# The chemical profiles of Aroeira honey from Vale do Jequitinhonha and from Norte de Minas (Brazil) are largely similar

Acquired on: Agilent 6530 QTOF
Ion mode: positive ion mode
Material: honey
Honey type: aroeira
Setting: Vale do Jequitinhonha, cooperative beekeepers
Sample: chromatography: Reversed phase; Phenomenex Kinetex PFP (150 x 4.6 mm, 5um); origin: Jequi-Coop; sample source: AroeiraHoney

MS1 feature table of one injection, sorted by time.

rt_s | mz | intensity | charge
675 | 207.033 | 1.3e3 | -
675 | 213.135 | 1.3e3 | -
675 | 170.995 | 1.3e3 | -
675 | 353.301 | 1.3e3 | -
675 | 134.941 | 1.1e3 | -
676 | 144.043 | 4.8e3 | -
676 | 245.079 | 3.1e3 | -
676 | 239.126 | 1.6e3 | -
676 | 100.931 | 1.6e3 | -
676 | 200.000 | 1.4e3 | -
676 | 137.100 | 1.3e3 | -
676 | 229.138 | 1.2e3 | -
676 | 111.089 | 1.2e3 | -
676 | 477.822 | 1.2e3 | -
676 | 177.090 | 1.2e3 | -
676 | 118.064 | 3.8e3 | -
676 | 446.168 | 1.3e3 | -
676 | 331.113 | 1.2e3 | -
676 | 449.790 | 1.1e3 | -
678 | 109.100 | 3.4e3 | -
678 | 253.103 | 2.6e3 | -
678 | 261.128 | 2.0e3 | -
678 | 273.097 | 1.8e3 | -
678 | 265.023 | 1.3e3 | -
678 | 309.125 | 1.2e3 | -
678 | 271.111 | 1.2e3 | -
678 | 201.124 | 1.1e3 | -
678 | 442.178 | 1.4e3 | -
678 | 227.124 | 1.1e3 | -
678 | 335.141 | 1.1e3 | -
679 | 254.078 | 3.8e3 | -
679 | 211.129 | 2.2e3 | -
679 | 159.082 | 1.6e3 | -
679 | 186.090 | 1.4e3 | -
679 | 116.933 | 1.1e3 | -
679 | 267.118 | 2.8e3 | -
679 | 446.173 | 1.6e3 | -
679 | 349.184 | 1.2e3 | -
679 | 281.043 | 1.1e3 | -
680 | 329.171 | 2.7e3 | -
